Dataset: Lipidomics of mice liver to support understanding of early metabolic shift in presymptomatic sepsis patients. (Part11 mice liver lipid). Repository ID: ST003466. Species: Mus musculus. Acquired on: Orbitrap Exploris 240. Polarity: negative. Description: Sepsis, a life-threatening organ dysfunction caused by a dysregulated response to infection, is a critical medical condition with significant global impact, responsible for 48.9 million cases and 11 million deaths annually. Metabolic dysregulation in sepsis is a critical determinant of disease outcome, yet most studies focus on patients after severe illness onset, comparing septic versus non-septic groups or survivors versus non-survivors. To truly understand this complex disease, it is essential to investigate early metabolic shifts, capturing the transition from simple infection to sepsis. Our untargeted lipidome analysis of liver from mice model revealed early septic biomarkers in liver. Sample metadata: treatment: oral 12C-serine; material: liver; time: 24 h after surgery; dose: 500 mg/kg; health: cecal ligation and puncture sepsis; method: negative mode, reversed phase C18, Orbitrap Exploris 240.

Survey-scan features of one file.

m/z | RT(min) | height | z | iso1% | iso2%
941.487 | 10.93 | 3.3e5 | 1 | 34 | 10
924.594 | 10.94 | 2.8e5 | - | - | -
249.978 | 10.95 | 8.9e5 | - | - | -
239.949 | 10.95 | 7.2e5 | - | - | -
215.868 | 10.95 | 6.6e5 | - | - | -
235.926 | 10.95 | 6.2e5 | - | - | -
225.897 | 10.95 | 5.6e5 | - | - | -
217.865 | 10.95 | 4.5e5 | - | - | -
205.840 | 10.95 | 3.6e5 | - | - | -
229.921 | 10.95 | 3.3e5 | - | - | -
750.544 | 10.97 | 4.1e5 | 1 | 53 | 15
768.553 | 11.01 | 5.7e5 | 1 | 49 | 13
219.845 | 11.02 | 5.4e5 | - | - | -
774.544 | 11.02 | 3.9e5 | 1 | 50 | -
221.842 | 11.02 | 3.7e5 | - | - | -
207.837 | 11.51 | 3.3e5 | - | - | -
780.554 | 11.58 | 4.0e5 | 1 | 49 | 16
844.607 | 11.71 | 3.0e5 | - | - | -
792.554 | 11.71 | 2.9e5 | 1 | 50 | 17
768.554 | 11.74 | 9.9e5 | 1 | 50 | 14
750.544 | 11.91 | 5.8e5 | 1 | 48 | 12
829.643 | 11.99 | 6.9e5 | 1 | 52 | 16
803.628 | 12.03 | 4.2e5 | 1 | 51 | 15
780.554 | 12.05 | 5.2e5 | 1 | 51 | 16
249.978 | 12.33 | 2.9e5 | - | - | -
200.859 | 12.33 | 2.9e5 | - | - | -
855.659 | 12.49 | 4.9e5 | 1 | 58 | -
341.049 | 12.50 | 3.7e5 | - | - | -
832.607 | 12.53 | 2.0e6 | - | - | -
900.594 | 12.53 | 2.8e5 | 1 | 59 | 13
834.613 | 12.54 | 2.8e5 | 1 | 26 | -
833.610 | 12.57 | 1.0e6 | - | - | -
794.570 | 12.77 | 3.3e5 | 1 | 52 | -
440.889 | 12.78 | 2.9e5 | - | - | -
304.914 | 12.84 | 8.0e5 | - | - | -
610.541 | 12.87 | 2.9e5 | 1 | 44 | 12
752.341 | 13.06 | 4.9e5 | 1 | 45 | 99
681.512 | 13.11 | 8.9e5 | 1 | 40 | 10
749.499 | 13.11 | 6.0e5 | 1 | 39 | -
311.169 | 13.11 | 3.0e5 | - | - | -
753.473 | 13.12 | 5.3e5 | 1 | 43 | 11
1169.239 | 13.18 | 7.8e5 | 1 | 103 | 93
1091.241 | 13.18 | 3.9e5 | 1 | 88 | 49
800.625 | 13.18 | 3.6e5 | 1 | 55 | 15
1168.259 | 13.18 | 3.3e5 | - | - | -
744.554 | 13.19 | 1.5e6 | 1 | 45 | 11
1099.271 | 13.19 | 1.4e6 | 1 | 93 | 93
858.622 | 13.19 | 1.0e6 | 1 | 54 | 19
493.242 | 13.19 | 9.9e5 | - | - | -
239.060 | 13.19 | 4.7e5 | - | - | -
223.028 | 13.19 | 4.6e5 | - | - | -
1089.242 | 13.19 | 3.1e5 | 1 | 96 | -
707.528 | 13.20 | 1.0e6 | 1 | 44 | 11
779.489 | 13.20 | 6.1e5 | 1 | 43 | 11
775.515 | 13.21 | 5.3e5 | 1 | 53 | 17
778.356 | 13.23 | 3.4e5 | 1 | 44 | 98
494.245 | 13.23 | 3.0e5 | 1 | 23 | -
662.573 | 13.24 | 5.2e5 | 1 | 47 | 10
652.544 | 13.24 | 3.3e5 | 1 | 59 | 35
843.659 | 13.26 | 8.3e5 | 1 | 53 | 13
862.557 | 13.27 | 3.6e5 | 1 | 52 | 15
820.585 | 13.27 | 3.0e5 | 1 | 50 | 25
794.570 | 13.28 | 1.9e6 | 1 | 52 | 13
817.644 | 13.29 | 5.9e5 | 1 | 47 | 14
770.570 | 13.38 | 4.2e5 | 1 | 48 | 14
778.575 | 13.40 | 3.3e5 | 1 | 49 | 13
802.575 | 13.40 | 3.1e5 | 1 | 52 | 23
607.328 | 13.58 | 4.6e5 | - | - | -
1055.620 | 13.59 | 5.0e5 | 1 | 77 | 21
203.087 | 13.59 | 4.9e5 | - | - | -
1123.607 | 13.59 | 3.2e5 | 1 | 61 | -
857.675 | 13.60 | 1.8e7 | 1 | 57 | 15
925.662 | 13.60 | 3.7e6 | 1 | 49 | 13
202.079 | 13.60 | 1.7e6 | 1 | 12 | -
993.649 | 13.60 | 1.2e6 | 1 | 44 | 18
847.645 | 13.60 | 8.7e5 | 1 | 62 | 63
987.632 | 13.60 | 7.6e5 | 1 | 51 | 21
299.002 | 13.60 | 6.8e5 | 1 | 12 | -
491.359 | 13.60 | 5.5e5 | - | - | -
1061.637 | 13.60 | 5.3e5 | 1 | 53 | 21
778.575 | 13.60 | 4.4e5 | 1 | 38 | -
874.664 | 13.60 | 3.9e5 | 1 | 59 | -
941.637 | 13.60 | 2.8e5 | 1 | 80 | -
1174.290 | 13.61 | 2.1e6 | 1 | 93 | 65
1173.289 | 13.61 | 1.8e6 | - | - | -
1243.259 | 13.61 | 1.0e6 | 1 | 104 | 104
223.028 | 13.61 | 6.5e5 | - | - | -
239.060 | 13.61 | 6.3e5 | - | - | -
915.631 | 13.61 | 5.9e5 | 1 | 69 | 43
1241.277 | 13.61 | 4.1e5 | 1 | 123 | -
1165.261 | 13.61 | 3.9e5 | 1 | 85 | 53
1164.264 | 13.61 | 3.3e5 | - | - | -
313.078 | 13.61 | 3.0e5 | - | - | -
831.659 | 13.62 | 1.1e7 | 1 | 53 | 15
899.646 | 13.63 | 2.2e6 | 1 | 50 | 14
967.634 | 13.63 | 7.7e5 | 1 | 50 | 19
821.630 | 13.63 | 5.4e5 | 1 | 53 | 43
961.617 | 13.63 | 4.3e5 | 1 | 48 | 22
346.018 | 13.63 | 3.8e5 | - | - | -
889.618 | 13.63 | 3.4e5 | 1 | 50 | 36
1029.604 | 13.63 | 3.4e5 | 1 | 57 | 29
1035.621 | 13.63 | 2.9e5 | 1 | 53 | -
725.499 | 13.64 | 3.3e5 | 1 | 45 | -
729.473 | 13.65 | 5.7e5 | 1 | 45 | -
657.512 | 13.65 | 3.5e5 | 1 | 34 | -
751.515 | 13.70 | 3.6e5 | 1 | 47 | 12
755.489 | 13.70 | 3.6e5 | 1 | 41 | 10
683.528 | 13.71 | 5.5e5 | 1 | 39 | 10
709.542 | 13.76 | 4.0e5 | 1 | 42 | 10
664.588 | 13.81 | 3.9e6 | 1 | 44 | 11
654.559 | 13.81 | 2.4e6 | - | - | -
655.563 | 13.81 | 1.8e6 | 1 | 60 | 21
681.578 | 13.81 | 1.6e6 | - | - | -
638.573 | 13.82 | 2.1e6 | 1 | 45 | 10
732.575 | 13.82 | 1.4e6 | 1 | 48 | 9
628.544 | 13.82 | 1.2e6 | 1 | 47 | 37
677.566 | 13.82 | 8.1e5 | 1 | 48 | 12
706.560 | 13.82 | 7.9e5 | 1 | 43 | -
651.550 | 13.82 | 4.6e5 | 1 | 55 | 9
778.568 | 13.82 | 2.9e5 | 1 | 68 | 17
854.672 | 13.83 | 1.4e6 | 1 | 55 | 16
844.643 | 13.83 | 6.3e5 | 1 | 57 | 41
922.659 | 13.83 | 4.2e5 | 1 | 57 | 16
859.689 | 13.84 | 3.0e5 | 1 | 66 | 16
828.656 | 13.86 | 1.4e6 | 1 | 56 | 17
818.628 | 13.86 | 6.5e5 | 1 | 51 | 41
896.644 | 13.86 | 4.4e5 | 1 | 52 | 15
690.604 | 13.89 | 3.0e6 | 1 | 50 | 14
680.575 | 13.89 | 1.9e6 | - | - | -
707.594 | 13.89 | 1.3e6 | 1 | 45 | 12
758.591 | 13.89 | 1.1e6 | 1 | 48 | 12
703.581 | 13.89 | 8.5e5 | 1 | 48 | 13
682.575 | 13.89 | 8.0e5 | 1 | 39 | 9
804.582 | 13.89 | 3.0e5 | 1 | 69 | 21
664.588 | 13.91 | 1.1e6 | - | - | -
677.567 | 13.91 | 3.0e5 | 1 | 35 | -
654.560 | 13.92 | 6.1e5 | - | - | -
1317.275 | 13.93 | 6.9e5 | 1 | 103 | -
1248.310 | 13.93 | 5.0e5 | 1 | 101 | 71
1247.309 | 13.93 | 3.9e5 | - | - | -
845.675 | 13.94 | 2.0e6 | 1 | 54 | 15
913.662 | 13.94 | 5.4e5 | 1 | 56 | 13
666.604 | 14.03 | 3.5e5 | 1 | 51 | 12
678.604 | 14.11 | 7.8e5 | 1 | 50 | 12
668.575 | 14.11 | 4.7e5 | - | - | -
695.594 | 14.11 | 3.5e5 | 1 | 55 | 11
691.581 | 14.11 | 3.0e5 | 1 | 43 | 11
669.579 | 14.12 | 3.4e5 | 1 | 64 | 21
652.589 | 14.13 | 3.9e5 | 1 | 44 | -
842.672 | 14.14 | 2.8e5 | 1 | 52 | 14
678.604 | 14.21 | 3.4e5 | 1 | 51 | -
1321.328 | 14.21 | 3.1e5 | 1 | 129 | -
1391.298 | 14.22 | 4.8e5 | 1 | 120 | -
995.665 | 14.22 | 4.2e5 | 1 | 65 | 20
859.690 | 14.23 | 4.0e6 | 1 | 51 | 15
927.677 | 14.23 | 1.0e6 | 1 | 52 | 19
757.505 | 14.25 | 6.5e5 | 1 | 43 | 12
685.543 | 14.25 | 5.4e5 | 1 | 42 | 10
753.530 | 14.25 | 4.5e5 | 1 | 43 | 11
762.578 | 14.36 | 3.4e5 | 1 | 73 | -
692.619 | 14.37 | 1.5e7 | 1 | 48 | 13
682.591 | 14.37 | 6.8e6 | 1 | 64 | 38
760.607 | 14.37 | 4.5e6 | 1 | 47 | 12
709.609 | 14.37 | 4.3e6 | 1 | 45 | 12
705.597 | 14.37 | 2.9e6 | 1 | 47 | 13
806.596 | 14.37 | 1.0e6 | 1 | 56 | 22
310.931 | 14.37 | 4.1e5 | - | - | -
771.478 | 14.37 | 3.2e5 | 1 | 43 | 63
446.906 | 14.37 | 2.9e5 | - | - | -
202.079 | 14.38 | 1.2e6 | 1 | 10 | -
378.918 | 14.38 | 5.0e5 | - | - | -
203.087 | 14.38 | 3.6e5 | - | - | -
666.604 | 14.39 | 6.0e6 | 1 | 48 | 10
656.575 | 14.39 | 2.7e6 | 1 | 40 | 34
734.591 | 14.39 | 1.9e6 | 1 | 48 | 9
856.688 | 14.39 | 6.9e5 | 1 | 48 | 15
242.943 | 14.39 | 6.7e5 | - | - | -
679.582 | 14.40 | 1.3e6 | 1 | 43 | 13
780.581 | 14.40 | 4.7e5 | 1 | 53 | 21
846.659 | 14.40 | 2.9e5 | 1 | 52 | 39
694.635 | 14.56 | 7.6e5 | 1 | 53 | 12
684.607 | 14.56 | 3.4e5 | 1 | 60 | 36
668.620 | 14.58 | 3.2e5 | 1 | 47 | 10
680.620 | 14.66 | 1.1e6 | 1 | 46 | 12
670.591 | 14.66 | 6.2e5 | 1 | 45 | 40
697.610 | 14.66 | 4.6e5 | 1 | 45 | 13
693.597 | 14.66 | 4.3e5 | 1 | 47 | 13
748.607 | 14.66 | 3.4e5 | 1 | 43 | -
694.635 | 14.90 | 2.8e6 | 1 | 48 | 12
684.606 | 14.90 | 1.4e6 | 1 | 49 | 35
711.625 | 14.90 | 1.1e6 | 1 | 43 | 13
707.613 | 14.90 | 9.6e5 | 1 | 54 | 15
762.622 | 14.90 | 8.7e5 | 1 | 50 | 10
808.612 | 14.90 | 3.0e5 | 1 | 54 | 19
1421.949 | 15.16 | 9.2e5 | 1 | 86 | 37
1443.932 | 15.16 | 3.2e5 | 1 | 87 | 43
1447.965 | 15.21 | 3.0e6 | 1 | 94 | 43
1469.947 | 15.21 | 9.9e5 | 1 | 87 | 43
1473.980 | 15.27 | 3.5e5 | 1 | 95 | 46
1423.965 | 15.40 | 3.0e5 | 1 | 88 | 42
1449.980 | 15.44 | 1.2e6 | 1 | 84 | 39
1471.962 | 15.44 | 4.0e5 | 1 | 92 | 42
325.184 | 19.26 | 3.0e5 | - | - | -
333.938 | 20.29 | 3.3e5 | - | - | -
367.906 | 20.94 | 3.3e5 | 1 | 19 | -
238.932 | 20.95 | 5.1e5 | - | - | -
265.951 | 20.96 | 2.9e5 | - | - | -
306.919 | 20.97 | 6.3e5 | - | - | -
374.906 | 20.97 | 4.2e5 | - | - | -
578.869 | 20.99 | 6.6e5 | 1 | 13 | 28
646.856 | 20.99 | 5.6e5 | 1 | 12 | 41
510.881 | 20.99 | 5.5e5 | 1 | 12 | 39
442.894 | 20.99 | 4.8e5 | - | - | -
782.831 | 20.99 | 3.6e5 | 1 | 24 | 47
850.817 | 20.99 | 3.2e5 | - | - | -
714.843 | 21.00 | 4.2e5 | 1 | 22 | 35
202.079 | 21.01 | 1.3e6 | 1 | 12 | -
203.087 | 21.01 | 3.5e5 | - | - | -
248.960 | 21.02 | 2.9e6 | 1 | 5 | -
316.948 | 21.02 | 2.8e6 | 1 | 8 | 4
452.922 | 21.02 | 2.2e6 | 1 | 9 | -
588.897 | 21.02 | 2.2e6 | 1 | 10 | 4
520.910 | 21.02 | 2.1e6 | 1 | 10 | 4
656.885 | 21.02 | 1.5e6 | 1 | 12 | -
792.860 | 21.02 | 9.4e5 | 1 | 14 | -
672.858 | 21.02 | 6.7e5 | - | - | -
860.847 | 21.02 | 6.2e5 | 1 | 14 | -
650.867 | 21.02 | 6.0e5 | 1 | 15 | -
740.846 | 21.02 | 5.6e5 | - | - | -
566.903 | 21.02 | 5.1e5 | 1 | 33 | 20
634.890 | 21.02 | 4.9e5 | 1 | 30 | 18
808.834 | 21.02 | 4.6e5 | - | - | -
468.896 | 21.02 | 4.5e5 | - | - | -
498.915 | 21.02 | 4.3e5 | 1 | 19 | -
702.877 | 21.02 | 4.2e5 | 1 | 23 | 28
770.865 | 21.02 | 4.2e5 | 1 | 29 | 18
928.835 | 21.02 | 3.9e5 | - | - | -
343.995 | 21.02 | 3.0e5 | - | - | -
944.810 | 21.02 | 2.9e5 | - | - | -
384.935 | 21.03 | 2.1e6 | 1 | 6 | -
362.941 | 21.03 | 1.4e6 | 1 | 20 | 14
724.872 | 21.03 | 1.2e6 | 1 | 13 | -
226.966 | 21.03 | 9.9e5 | 1 | 14 | 16
294.953 | 21.03 | 9.4e5 | 1 | 17 | 14
604.871 | 21.03 | 6.6e5 | - | - | -
536.884 | 21.03 | 5.7e5 | - | - | -
718.854 | 21.03 | 5.6e5 | 1 | 21 | 10
430.928 | 21.03 | 4.8e5 | 1 | 25 | 18
786.841 | 21.03 | 4.6e5 | 1 | 31 | -
876.821 | 21.03 | 3.8e5 | - | - | -
854.830 | 21.03 | 3.6e5 | 1 | 31 | 27
798.811 | 21.03 | 3.3e5 | - | - | -
922.816 | 21.03 | 3.0e5 | - | - | -
378.918 | 21.04 | 7.7e5 | - | - | -
582.880 | 21.04 | 6.6e5 | - | - | -
514.893 | 21.04 | 5.7e5 | 1 | 11 | -
446.905 | 21.04 | 4.5e5 | - | - | -
235.926 | 21.05 | 5.9e5 | - | - | -
249.978 | 21.05 | 3.7e5 | - | - | -
254.917 | 21.07 | 3.2e5 | - | - | -
310.931 | 21.08 | 3.8e5 | - | - | -
249.978 | 21.33 | 4.8e5 | - | - | -
235.926 | 21.33 | 4.6e5 | 1 | 6 | -
225.897 | 21.33 | 3.6e5 | - | - | -
239.949 | 21.33 | 3.6e5 | - | - | -
249.978 | 21.45 | 4.6e5 | 1 | 9 | -
215.868 | 21.45 | 4.1e5 | - | - | -
235.926 | 21.45 | 4.1e5 | - | - | -
225.897 | 21.46 | 4.1e5 | - | - | -
239.949 | 21.46 | 3.4e5 | - | - | -
235.926 | 21.68 | 5.8e5 | - | - | -
249.978 | 21.68 | 4.9e5 | - | - | -
225.897 | 21.68 | 4.5e5 | - | - | -
239.949 | 21.68 | 3.8e5 | - | - | -
